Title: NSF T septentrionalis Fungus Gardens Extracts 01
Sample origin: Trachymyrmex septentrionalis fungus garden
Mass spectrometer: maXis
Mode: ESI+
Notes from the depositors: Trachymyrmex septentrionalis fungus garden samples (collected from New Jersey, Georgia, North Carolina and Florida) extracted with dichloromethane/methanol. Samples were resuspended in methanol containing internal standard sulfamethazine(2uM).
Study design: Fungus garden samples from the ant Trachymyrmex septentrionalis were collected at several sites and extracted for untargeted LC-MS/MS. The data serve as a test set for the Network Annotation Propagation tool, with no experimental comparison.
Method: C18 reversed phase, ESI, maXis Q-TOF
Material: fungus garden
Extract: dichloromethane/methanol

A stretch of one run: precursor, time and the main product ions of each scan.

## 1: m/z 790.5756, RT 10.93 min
ms2 <- data.frame(mzs = c(184.0749, 186.0804, 279.2734, 323.2204, 333.2224, 348.1811, 349.1857, 351.2160, 373.2297, 394.1892, 429.2493, 474.9927, 478.2878, 506.3333, 521.3022, 618.4254, 677.5417, 733.5383, 786.5942, 787.5847, 788.6003, 790.5735),
  intensities = c(313, 96, 117, 89, 87, 179, 143, 113, 89, 114, 105, 126, 114, 87, 128, 132, 117, 83, 246, 420, 254, 999))

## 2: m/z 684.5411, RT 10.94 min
ms2 <- data.frame(mzs = c(179.0425, 193.0510, 195.0652, 221.0449, 222.0498, 239.0551, 240.0597, 241.0708, 295.1163, 351.1794, 577.3893, 682.4982),
  intensities = c(44, 70, 58, 391, 47, 999, 112, 110, 136, 44, 47, 49))

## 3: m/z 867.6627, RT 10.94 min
ms2 <- data.frame(mzs = c(227.1364, 234.1149, 299.1587, 301.1636, 316.1556, 334.1638, 334.1837, 351.2267, 360.1341, 362.1561, 363.1606, 380.1691, 380.2148, 381.1718, 382.1689, 436.2317, 437.2319, 519.3683, 578.8734, 863.5735, 865.5557, 867.6523),
  intensities = c(130, 86, 84, 85, 154, 241, 202, 105, 112, 999, 320, 467, 82, 96, 92, 158, 110, 96, 102, 82, 82, 215))

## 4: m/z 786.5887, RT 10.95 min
ms2 <- data.frame(mzs = c(175.1508, 184.0742, 197.1407, 206.0923, 265.1146, 348.2021, 365.2962, 367.2208, 369.2267, 376.1790, 475.3773, 506.3087, 507.3842, 613.4730, 672.4463, 674.4525, 747.5911, 753.4641, 783.4791, 783.8434, 784.5660, 786.5882),
  intensities = c(37, 378, 45, 45, 40, 39, 40, 42, 57, 61, 39, 63, 42, 42, 84, 202, 41, 44, 40, 39, 179, 999))

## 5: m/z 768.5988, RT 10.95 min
ms2 <- data.frame(mzs = c(195.0016, 210.0754, 232.1336, 250.1042, 276.1224, 278.1403, 281.2477, 322.1292, 334.1996, 350.2010, 368.2258, 391.2781, 424.2728, 425.2719, 480.3313, 481.3405, 499.3548, 509.4022, 554.4101, 765.5267, 765.5640, 766.5588),
  intensities = c(332, 210, 190, 223, 432, 782, 196, 520, 256, 649, 306, 350, 999, 199, 787, 445, 174, 182, 549, 188, 595, 280))

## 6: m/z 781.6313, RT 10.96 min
ms2 <- data.frame(mzs = c(184.0735, 195.0059, 246.1464, 247.1591, 261.2169, 279.0782, 290.1388, 291.1516, 308.1463, 316.1229, 318.1392, 334.1264, 335.1375, 336.1483, 337.1450, 390.1902, 573.4869, 597.4978, 598.5065, 721.4735, 778.5505, 779.5939),
  intensities = c(472, 211, 870, 317, 258, 263, 982, 253, 303, 298, 292, 311, 305, 999, 300, 252, 263, 331, 224, 221, 199, 242))

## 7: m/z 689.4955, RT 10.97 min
ms2 <- data.frame(mzs = c(195.0671, 197.0841, 197.1313, 223.0585, 224.0582, 239.0591, 241.0735, 243.0805, 297.1344, 465.2450, 470.9771, 509.1756, 575.4952, 577.3669, 577.5168, 578.3725, 579.3792, 579.4605, 580.3826, 592.6240, 687.5483, 689.4942),
  intensities = c(70, 79, 29, 110, 59, 54, 175, 30, 51, 66, 34, 28, 124, 354, 29, 113, 99, 31, 30, 29, 99, 999))

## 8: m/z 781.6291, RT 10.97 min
ms2 <- data.frame(mzs = c(184.0727, 246.1550, 261.2195, 273.1346, 274.1403, 279.0867, 290.1396, 291.1432, 306.1349, 308.1506, 316.1234, 318.1386, 336.1442, 337.1441, 392.2074, 573.4767, 575.5071, 576.5107, 597.4899, 598.4851, 673.4577, 721.4946),
  intensities = c(329, 192, 186, 138, 316, 224, 406, 132, 132, 147, 201, 231, 999, 243, 115, 179, 109, 122, 274, 184, 122, 141))

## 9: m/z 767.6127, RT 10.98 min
ms2 <- data.frame(mzs = c(210.0768, 215.1014, 276.1212, 278.1416, 279.1422, 294.1352, 304.1141, 305.1162, 322.1268, 334.2018, 340.1410, 350.1995, 368.2021, 377.3226, 424.2668, 425.2712, 480.3334, 481.3363, 554.4047, 577.5221, 595.4633, 765.5626),
  intensities = c(136, 159, 234, 983, 434, 341, 257, 135, 999, 137, 294, 275, 349, 171, 384, 183, 362, 200, 190, 172, 152, 137))

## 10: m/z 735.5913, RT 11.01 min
ms2 <- data.frame(mzs = c(173.1346, 206.1113, 251.1356, 257.2280, 279.1494, 328.2402, 391.2623, 392.2636, 409.2696, 411.2752, 477.2416, 497.2867, 521.3934, 522.3951, 617.5543, 623.4736, 651.5377, 653.5302, 732.4136, 733.4579, 733.5138, 733.6224),
  intensities = c(164, 142, 168, 444, 243, 139, 999, 588, 693, 194, 191, 148, 844, 238, 148, 184, 397, 184, 174, 337, 139, 190))

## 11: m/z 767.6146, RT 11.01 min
ms2 <- data.frame(mzs = c(184.0777, 190.1387, 206.0161, 251.1181, 278.1382, 279.1391, 290.1300, 304.1171, 322.1306, 323.1361, 335.1849, 353.2295, 424.2663, 447.3294, 448.5383, 496.3733, 508.4104, 529.3887, 535.2534, 626.5221, 733.4760, 765.5256),
  intensities = c(156, 139, 153, 123, 999, 143, 126, 324, 497, 133, 126, 145, 335, 142, 152, 135, 119, 139, 119, 129, 140, 146))

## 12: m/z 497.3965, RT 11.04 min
ms2 <- data.frame(mzs = c(300.0415, 442.8023, 465.3720, 465.4961, 466.3750, 477.2474, 481.3304, 494.4816, 495.3676, 495.5651, 497.3969),
  intensities = c(80, 37, 238, 41, 44, 26, 60, 27, 63, 60, 999))

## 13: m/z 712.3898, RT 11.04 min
ms2 <- data.frame(mzs = c(228.1504, 264.2711, 265.2446, 278.1252, 299.1171, 306.2801, 413.3369, 425.2165, 429.2341, 459.3537, 575.5001, 576.4902, 589.2830, 590.5380, 591.5430, 592.5372, 613.4586, 657.4521, 691.6266, 696.6343, 710.3793, 712.3935),
  intensities = c(58, 44, 45, 55, 41, 40, 50, 59, 40, 43, 81, 46, 37, 44, 73, 60, 46, 41, 39, 39, 771, 999))

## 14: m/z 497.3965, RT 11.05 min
ms2 <- data.frame(mzs = c(229.1047, 237.2160, 252.0493, 256.2596, 285.0296, 296.0815, 318.1906, 329.3193, 339.2127, 359.1173, 395.1801, 425.3200, 451.1529, 452.2985, 460.8153, 465.3687, 466.3800, 467.3870, 494.5301, 497.3942),
  intensities = c(64, 80, 51, 90, 100, 56, 64, 57, 46, 60, 83, 59, 47, 44, 59, 407, 115, 45, 56, 999))

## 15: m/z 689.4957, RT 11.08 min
ms2 <- data.frame(mzs = c(190.9520, 195.0632, 222.0475, 223.0576, 241.0699, 242.0737, 279.2733, 381.3474, 403.2449, 465.2400, 466.2441, 466.2946, 467.2437, 575.5023, 577.3734, 578.3708, 579.3828, 580.3969, 674.4898, 686.5228, 687.5622, 689.4960),
  intensities = c(13, 29, 22, 25, 140, 50, 12, 11, 13, 65, 13, 13, 12, 53, 261, 67, 87, 13, 11, 16, 18, 999))

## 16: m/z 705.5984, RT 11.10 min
ms2 <- data.frame(mzs = c(223.0616, 257.1890, 279.1938, 283.2862, 356.1024, 357.0637, 375.3234, 434.2879, 458.2294, 505.3844, 554.4919, 589.5211, 615.5652, 641.5428, 644.9196, 645.5051, 646.4967, 646.5339, 681.4706, 703.4942, 703.5853, 705.5991),
  intensities = c(113, 52, 70, 49, 55, 56, 47, 52, 47, 55, 57, 146, 55, 50, 49, 65, 48, 69, 51, 91, 68, 999))

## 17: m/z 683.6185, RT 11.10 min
ms2 <- data.frame(mzs = c(197.0807, 211.0589, 221.0451, 223.0575, 237.2228, 239.0547, 241.0703, 255.2331, 257.0591, 281.1363, 295.1124, 417.3717, 435.3814, 563.5034, 565.5190, 586.4921, 662.6069, 663.6245, 680.4537, 680.6022, 681.3765, 681.5089),
  intensities = c(190, 159, 321, 560, 147, 999, 599, 186, 172, 106, 246, 110, 143, 106, 174, 162, 135, 109, 127, 103, 148, 165))

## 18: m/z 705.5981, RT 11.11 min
ms2 <- data.frame(mzs = c(225.1657, 229.1913, 344.0135, 355.0798, 377.3135, 381.2674, 433.2644, 476.2986, 492.2159, 545.4913, 563.5018, 584.4979, 591.5245, 594.4088, 622.3491, 645.5131, 646.5242, 701.4720, 702.5408, 703.5181, 703.5654, 705.5994),
  intensities = c(39, 45, 41, 34, 33, 33, 33, 34, 31, 31, 32, 36, 42, 31, 42, 49, 33, 45, 36, 43, 31, 999))

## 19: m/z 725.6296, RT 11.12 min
ms2 <- data.frame(mzs = c(181.1607, 209.1929, 219.2091, 237.2218, 238.2254, 239.1746, 244.1136, 255.2309, 341.2326, 399.3615, 417.3746, 418.3728, 435.3820, 436.3934, 473.4362, 491.4448, 603.5244, 604.5536, 610.3009, 625.5206, 723.5419, 723.6750),
  intensities = c(222, 325, 172, 999, 189, 158, 190, 310, 174, 209, 465, 164, 788, 384, 285, 176, 187, 158, 181, 190, 236, 189))

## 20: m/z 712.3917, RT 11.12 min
ms2 <- data.frame(mzs = c(296.2985, 333.1786, 591.6518, 613.5215, 710.3749, 710.6539, 712.3884),
  intensities = c(45, 41, 42, 124, 999, 53, 704))

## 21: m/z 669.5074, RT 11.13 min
ms2 <- data.frame(mzs = c(190.0963, 223.0667, 239.0504, 248.1992, 268.1172, 271.2385, 281.1772, 304.1807, 352.3026, 386.2729, 409.2956, 497.3968, 547.4722, 571.4590, 606.5557, 611.4464, 636.5756, 637.4869, 652.5958, 666.6241, 667.4939, 669.4986),
  intensities = c(136, 196, 134, 187, 151, 153, 192, 131, 209, 166, 120, 452, 121, 131, 185, 127, 118, 159, 118, 172, 254, 999))

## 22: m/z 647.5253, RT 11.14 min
ms2 <- data.frame(mzs = c(207.0922, 272.1630, 325.2110, 331.2126, 350.2823, 371.1611, 380.7547, 393.3511, 404.2271, 415.1587, 424.1548, 459.2643, 489.3353, 505.3603, 517.4395, 588.5047, 627.5374, 644.5046, 645.4474, 645.5056, 645.5455, 647.5231),
  intensities = c(76, 65, 54, 56, 106, 81, 69, 55, 66, 78, 59, 57, 64, 52, 65, 64, 60, 53, 60, 128, 155, 999))

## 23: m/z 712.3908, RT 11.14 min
ms2 <- data.frame(mzs = c(177.1633, 183.1394, 229.1213, 230.1587, 245.1543, 295.2646, 377.3225, 431.2983, 491.3373, 523.4499, 573.4811, 592.5334, 613.4763, 614.5209, 657.4963, 710.3785, 712.3929),
  intensities = c(43, 50, 41, 49, 45, 55, 42, 73, 44, 43, 44, 48, 46, 62, 63, 975, 999))

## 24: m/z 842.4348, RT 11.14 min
ms2 <- data.frame(mzs = c(233.1310, 255.2411, 259.1952, 304.1515, 312.1821, 361.3233, 377.2263, 378.1945, 492.2305, 519.3901, 557.3772, 597.4979, 651.3948, 661.5389, 691.5031, 692.4959, 738.5360, 742.5469, 781.5555, 784.5775, 840.6223, 842.4405),
  intensities = c(131, 125, 127, 156, 151, 151, 180, 140, 129, 144, 125, 134, 129, 144, 120, 129, 131, 164, 283, 136, 263, 999))

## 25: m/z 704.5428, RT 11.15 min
ms2 <- data.frame(mzs = c(190.1234, 245.1193, 276.1629, 286.1430, 304.1593, 322.1691, 323.1654, 325.2040, 350.1586, 351.1606, 355.0753, 388.2874, 413.3650, 434.2883, 462.2886, 463.2857, 562.5168, 592.4214, 603.5402, 646.5108, 701.5321, 704.5495),
  intensities = c(243, 148, 259, 999, 611, 626, 248, 149, 313, 241, 170, 212, 156, 883, 320, 331, 154, 237, 155, 149, 227, 707))

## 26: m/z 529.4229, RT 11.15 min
ms2 <- data.frame(mzs = c(497.3970, 498.4000, 529.4230),
  intensities = c(999, 290, 851))

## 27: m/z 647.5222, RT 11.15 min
ms2 <- data.frame(mzs = c(229.1604, 251.1852, 251.2407, 253.1053, 263.2125, 342.3394, 370.3130, 373.2874, 387.2376, 406.3118, 466.2877, 479.2594, 493.5350, 535.3428, 549.4865, 566.4223, 621.4126, 644.5398, 645.4846, 645.5417, 645.6006, 647.5236),
  intensities = c(63, 67, 51, 69, 50, 49, 47, 88, 64, 74, 70, 125, 47, 117, 61, 65, 69, 133, 85, 426, 114, 999))

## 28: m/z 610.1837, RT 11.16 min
ms2 <- data.frame(mzs = c(221.0854, 222.0864, 225.0458, 239.0951, 266.9981, 268.9817, 281.0517, 285.0100, 286.0090, 299.0613, 300.0609, 303.0212, 344.9767, 355.0687, 356.0711, 357.0688, 373.0780, 400.9843, 415.0360, 418.9951, 419.9993, 420.9950),
  intensities = c(123, 117, 94, 543, 154, 107, 211, 552, 136, 392, 148, 92, 112, 999, 382, 166, 116, 225, 109, 253, 114, 91))

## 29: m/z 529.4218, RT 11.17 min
ms2 <- data.frame(mzs = c(497.3961, 498.3997, 499.4066, 529.4209),
  intensities = c(975, 340, 56, 999))

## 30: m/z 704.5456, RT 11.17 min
ms2 <- data.frame(mzs = c(190.1252, 245.1183, 263.1285, 286.1465, 287.1443, 304.1552, 305.1618, 322.1661, 350.1563, 351.1682, 368.1642, 388.2839, 434.2885, 435.2899, 462.2836, 463.2833, 480.3010, 546.4088, 592.4193, 669.5150, 702.5488, 704.5419),
  intensities = c(237, 167, 175, 699, 160, 825, 218, 999, 591, 141, 138, 203, 856, 267, 698, 177, 179, 362, 159, 128, 165, 525))

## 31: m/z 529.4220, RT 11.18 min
ms2 <- data.frame(mzs = c(497.3966, 498.4012, 499.4012, 529.4224),
  intensities = c(999, 283, 40, 961))

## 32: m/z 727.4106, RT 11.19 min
ms2 <- data.frame(mzs = c(191.1934, 235.0450, 235.0790, 257.0572, 319.2096, 335.1530, 397.3857, 415.2151, 431.2926, 433.3097, 475.2794, 477.3969, 493.4625, 589.5355, 609.4990, 669.5081, 707.5496, 724.3848, 725.3947, 725.4821, 725.6971, 727.4113),
  intensities = c(103, 83, 111, 89, 119, 97, 97, 96, 106, 113, 94, 86, 135, 86, 90, 110, 83, 832, 687, 92, 90, 999))

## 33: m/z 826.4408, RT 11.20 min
ms2 <- data.frame(mzs = c(199.1371, 239.0271, 303.2460, 319.1339, 352.2328, 357.2508, 359.1989, 436.2468, 445.3293, 533.4064, 544.3831, 596.2833, 596.4951, 598.3337, 641.4644, 700.5104, 712.3567, 770.5963, 823.4776, 823.6171, 824.7548, 826.4393),
  intensities = c(59, 57, 51, 63, 55, 61, 58, 53, 58, 68, 58, 60, 55, 57, 89, 64, 57, 52, 55, 104, 64, 999))

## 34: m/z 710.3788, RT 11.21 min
ms2 <- data.frame(mzs = c(244.2158, 249.1373, 279.2698, 287.1845, 337.1945, 350.1859, 377.2962, 377.3172, 378.3220, 385.2325, 414.2271, 433.3047, 434.3110, 478.2482, 481.2726, 591.5283, 613.5264, 617.5426, 683.5283, 707.5201, 708.6744, 710.3796),
  intensities = c(59, 59, 67, 48, 65, 47, 60, 49, 59, 47, 52, 84, 136, 49, 57, 113, 79, 50, 47, 72, 59, 999))

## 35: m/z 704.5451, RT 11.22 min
ms2 <- data.frame(mzs = c(190.1219, 226.1215, 245.1159, 262.1429, 276.1605, 281.1333, 286.1434, 287.1466, 304.1575, 305.1598, 322.1635, 323.1678, 332.1530, 350.1626, 351.1625, 434.2918, 435.2934, 462.2851, 463.2893, 480.2963, 574.4167, 704.5411),
  intensities = c(206, 93, 146, 90, 136, 80, 734, 228, 858, 141, 999, 235, 133, 758, 193, 839, 220, 811, 319, 86, 137, 311))

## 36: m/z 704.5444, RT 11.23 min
ms2 <- data.frame(mzs = c(190.1234, 217.1198, 241.1447, 245.1157, 246.1256, 263.1288, 276.1677, 281.1365, 286.1453, 287.1454, 304.1555, 322.1667, 323.1672, 332.1477, 350.1614, 351.1706, 434.2898, 435.2944, 462.2823, 463.2847, 546.4127, 592.4206),
  intensities = c(78, 79, 59, 296, 87, 146, 85, 91, 618, 94, 538, 999, 136, 62, 779, 113, 701, 155, 669, 167, 128, 89))

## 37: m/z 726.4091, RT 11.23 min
ms2 <- data.frame(mzs = c(179.0347, 202.1665, 283.2612, 296.2589, 341.2924, 427.2164, 431.2952, 455.3570, 501.3583, 542.1896, 569.4034, 603.5269, 604.5449, 617.4581, 625.5139, 637.4594, 649.5327, 690.4656, 723.4726, 724.3917, 724.6126, 726.4089),
  intensities = c(43, 52, 38, 34, 31, 46, 42, 31, 34, 36, 41, 185, 34, 50, 59, 32, 43, 36, 34, 664, 38, 999))

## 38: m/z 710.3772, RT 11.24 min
ms2 <- data.frame(mzs = c(221.0997, 225.1110, 239.2338, 288.1501, 306.1689, 411.3532, 413.3385, 433.3096, 434.3165, 446.3256, 548.4445, 589.5190, 591.5176, 592.5219, 597.4992, 599.5679, 615.5310, 652.4995, 707.4744, 708.3716, 708.6299, 710.3788),
  intensities = c(68, 63, 63, 101, 68, 59, 102, 195, 161, 57, 51, 122, 72, 78, 81, 54, 54, 63, 77, 110, 89, 999))

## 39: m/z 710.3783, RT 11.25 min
ms2 <- data.frame(mzs = c(218.0898, 239.2050, 251.1188, 302.2390, 305.2437, 319.2705, 322.1617, 333.1502, 337.2793, 357.3084, 360.2307, 411.3544, 433.3105, 439.3746, 439.4174, 589.5139, 591.5235, 592.5374, 613.5077, 623.4782, 643.4703, 710.3807),
  intensities = c(69, 63, 69, 73, 101, 70, 67, 73, 73, 66, 82, 86, 228, 91, 76, 77, 132, 105, 90, 86, 71, 999))

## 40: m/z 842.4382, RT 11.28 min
ms2 <- data.frame(mzs = c(193.0876, 209.1281, 234.1196, 300.0627, 333.2009, 390.4482, 412.1703, 429.1013, 468.3189, 468.3896, 568.2360, 604.2704, 610.3353, 615.4330, 694.1130, 709.4643, 712.3322, 786.5111, 815.5367, 822.2220, 840.4468, 842.4462),
  intensities = c(86, 86, 188, 102, 91, 100, 126, 84, 91, 86, 97, 87, 115, 89, 87, 94, 84, 100, 112, 85, 148, 999))

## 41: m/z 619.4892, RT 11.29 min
ms2 <- data.frame(mzs = c(207.2075, 229.0867, 236.1700, 264.2018, 283.1719, 325.3315, 361.2818, 378.1672, 380.2017, 381.0182, 398.3828, 461.3596, 505.2896, 506.3660, 507.3784, 579.4698, 582.4517, 589.4674, 616.5395, 616.5870, 617.4747, 619.4887),
  intensities = c(124, 113, 91, 96, 100, 105, 94, 117, 91, 109, 125, 105, 130, 203, 198, 85, 85, 104, 167, 191, 785, 999))

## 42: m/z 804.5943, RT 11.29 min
ms2 <- data.frame(mzs = c(223.0912, 264.2408, 292.1889, 318.2047, 391.2718, 435.0963, 454.0638, 485.3418, 490.2639, 599.5062, 601.5072, 603.5482, 609.4193, 623.4290, 633.0646, 634.4352, 673.5842, 726.3701, 744.4746, 801.5275, 802.5732, 804.6010),
  intensities = c(105, 84, 103, 72, 70, 81, 77, 76, 121, 81, 94, 95, 105, 81, 69, 81, 69, 107, 89, 177, 101, 999))

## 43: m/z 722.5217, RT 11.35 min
ms2 <- data.frame(mzs = c(495.2661, 496.2660, 551.3271, 552.3300, 553.3327, 607.3898, 608.3953, 609.3915, 663.4537, 664.4494, 685.4338, 686.4454),
  intensities = c(624, 241, 999, 467, 61, 802, 227, 93, 206, 125, 681, 88))

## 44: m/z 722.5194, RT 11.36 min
ms2 <- data.frame(mzs = c(439.2055, 440.2046, 495.2644, 496.2682, 551.3267, 552.3306, 553.3314, 607.3886, 608.3924, 609.4019, 663.4507, 664.4507, 685.4354, 686.4454),
  intensities = c(105, 56, 745, 176, 999, 408, 94, 860, 436, 56, 299, 108, 729, 66))

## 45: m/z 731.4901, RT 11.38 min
ms2 <- data.frame(mzs = c(282.1422, 365.1369, 397.3934, 495.2710, 496.2525, 496.2856, 551.3398, 552.3326, 607.2119, 607.3820, 608.4053, 617.5536, 647.4193, 663.4437, 665.4855, 685.4388, 686.4401, 687.4366, 691.4043, 692.3986, 702.5023, 704.4493),
  intensities = c(119, 172, 97, 182, 188, 113, 143, 367, 111, 332, 107, 151, 165, 161, 97, 135, 957, 999, 209, 159, 121, 144))

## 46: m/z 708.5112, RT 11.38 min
ms2 <- data.frame(mzs = c(335.1778, 341.3132, 420.3075, 439.1960, 495.2657, 496.2614, 541.3235, 551.3261, 552.3235, 579.3499, 589.5046, 592.5453, 607.3884, 608.3865, 612.5538, 645.5760, 647.4136, 649.5744, 663.4598, 687.4287, 691.4001, 706.5009),
  intensities = c(94, 113, 94, 154, 222, 240, 115, 999, 166, 175, 106, 92, 379, 296, 122, 98, 92, 130, 154, 263, 103, 98))

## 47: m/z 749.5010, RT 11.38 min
ms2 <- data.frame(mzs = c(259.1595, 305.1604, 341.2178, 398.2190, 429.2429, 451.4330, 495.2741, 533.3675, 551.3227, 552.3176, 591.4711, 607.3898, 609.4018, 624.1004, 663.4464, 664.4539, 685.4307, 705.4943, 711.5399, 734.4515, 747.5482, 747.6288),
  intensities = c(124, 118, 181, 116, 181, 114, 290, 158, 999, 233, 160, 652, 151, 147, 391, 122, 250, 116, 109, 114, 124, 166))

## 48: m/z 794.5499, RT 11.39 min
ms2 <- data.frame(mzs = c(177.1124, 215.1618, 225.0558, 285.1159, 477.1886, 491.4076, 495.2561, 497.2746, 508.4099, 551.3311, 552.3297, 553.3916, 554.3423, 561.1025, 607.3871, 608.3940, 657.5146, 663.4513, 663.5623, 664.4512, 665.4517, 792.5768),
  intensities = c(56, 71, 53, 92, 80, 57, 202, 56, 57, 517, 270, 54, 79, 64, 999, 325, 65, 228, 87, 126, 71, 95))

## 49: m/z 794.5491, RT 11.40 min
ms2 <- data.frame(mzs = c(327.0763, 383.1455, 397.1006, 403.1992, 439.3452, 491.4753, 495.2567, 496.2784, 520.3707, 551.3345, 552.3307, 553.3334, 588.4862, 591.4942, 607.3881, 608.3975, 609.4037, 663.4453, 664.4517, 731.5505, 790.5637, 791.5770),
  intensities = c(100, 106, 90, 104, 108, 104, 112, 201, 96, 682, 422, 148, 101, 101, 999, 551, 192, 418, 96, 115, 122, 244))

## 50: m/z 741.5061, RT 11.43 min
ms2 <- data.frame(mzs = c(215.1018, 244.1262, 247.2033, 261.1396, 277.0628, 319.2239, 379.2099, 419.2147, 487.3771, 495.2685, 573.4700, 581.3176, 600.5020, 603.5272, 615.3787, 626.4033, 685.4513, 738.4033, 738.5111, 739.3671, 739.5848, 741.5029),
  intensities = c(79, 75, 38, 43, 59, 58, 46, 45, 40, 40, 44, 41, 43, 72, 43, 63, 92, 57, 41, 42, 68, 999))

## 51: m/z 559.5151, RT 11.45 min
ms2 <- data.frame(mzs = c(192.1094, 211.1386, 272.1564, 284.1691, 288.0081, 303.2242, 357.3473, 445.3600, 449.4684, 489.4646, 503.5497, 539.4973, 557.5018),
  intensities = c(394, 605, 894, 578, 561, 719, 421, 386, 823, 999, 736, 710, 674))

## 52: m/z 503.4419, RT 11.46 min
ms2 <- data.frame(mzs = c(321.2040, 346.3442, 351.9795, 385.1459, 405.2220, 488.4245, 500.2819, 501.3967, 501.4235, 503.4434),
  intensities = c(52, 46, 91, 105, 50, 47, 51, 59, 64, 999))

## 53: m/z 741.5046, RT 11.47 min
ms2 <- data.frame(mzs = c(207.1749, 259.2385, 315.2293, 332.1829, 376.2991, 379.3258, 380.3419, 453.3398, 599.5068, 617.5531, 620.4186, 640.4970, 641.4298, 685.4363, 713.1300, 723.5434, 737.5128, 738.4123, 738.4662, 739.6100, 739.6899, 741.5065),
  intensities = c(57, 40, 42, 54, 29, 29, 61, 36, 48, 31, 36, 42, 36, 113, 34, 35, 29, 121, 29, 40, 38, 999))

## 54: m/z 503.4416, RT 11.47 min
ms2 <- data.frame(mzs = c(213.1708, 267.0669, 369.1315, 401.3221, 430.2823, 457.2755, 460.9982, 491.1361, 501.2810, 501.3865, 503.4420),
  intensities = c(37, 43, 21, 43, 40, 98, 32, 59, 31, 43, 999))

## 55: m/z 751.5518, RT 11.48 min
ms2 <- data.frame(mzs = c(267.0131, 267.1709, 276.1416, 317.2147, 377.3224, 410.2792, 417.2413, 441.2602, 477.1715, 477.4187, 523.3511, 563.4971, 564.2592, 592.4446, 595.3221, 613.4968, 690.5509, 710.4883, 748.5780, 748.6715, 749.6638, 751.5527),
  intensities = c(80, 102, 93, 129, 134, 95, 77, 118, 158, 94, 83, 95, 82, 83, 125, 84, 87, 86, 105, 82, 137, 999))

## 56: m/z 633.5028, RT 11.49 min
ms2 <- data.frame(mzs = c(235.0945, 237.1236, 315.1688, 348.2803, 355.0789, 405.2885, 505.4503, 516.3037, 519.3796, 556.4796, 564.4656, 604.4788, 630.5267, 631.4715, 631.5213, 631.5908, 633.5021),
  intensities = c(64, 79, 33, 57, 37, 74, 118, 107, 71, 61, 38, 70, 48, 154, 94, 38, 999))

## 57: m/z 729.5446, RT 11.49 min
ms2 <- data.frame(mzs = c(197.1310, 199.1349, 309.1338, 345.1983, 433.3053, 434.3103, 436.4034, 477.2390, 491.2576, 589.5320, 611.2529, 685.4357, 686.4418, 687.4323, 712.5233, 725.3755, 726.4058, 726.6586, 727.4246, 727.4937, 727.5394, 729.5455),
  intensities = c(86, 81, 80, 102, 999, 400, 85, 87, 86, 85, 81, 559, 377, 98, 76, 98, 612, 132, 654, 307, 101, 582))

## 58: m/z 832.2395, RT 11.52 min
ms2 <- data.frame(mzs = c(221.0848, 225.0437, 239.0966, 240.0956, 281.0507, 285.0091, 299.0618, 300.0615, 301.0620, 355.0692, 356.0714, 357.0692, 359.0310, 360.0283, 361.0309, 373.0770, 415.0349, 416.0357, 429.0920, 828.4608, 829.4518, 830.4553),
  intensities = c(161, 139, 310, 89, 171, 132, 479, 141, 79, 999, 275, 122, 208, 63, 58, 117, 224, 106, 163, 88, 61, 63))

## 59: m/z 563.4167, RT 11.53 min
ms2 <- data.frame(mzs = c(310.3084, 503.4666, 505.4598, 506.4620, 507.4771, 561.3221, 561.4445, 561.5172, 561.5580),
  intensities = c(114, 49, 999, 396, 67, 93, 184, 76, 45))

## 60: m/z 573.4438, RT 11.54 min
ms2 <- data.frame(mzs = c(280.1619, 319.3355, 372.2223, 434.4543, 505.4591, 506.4600, 507.3863, 507.4704, 508.4503, 556.5286, 570.4913),
  intensities = c(46, 77, 63, 41, 999, 243, 72, 155, 48, 51, 76))
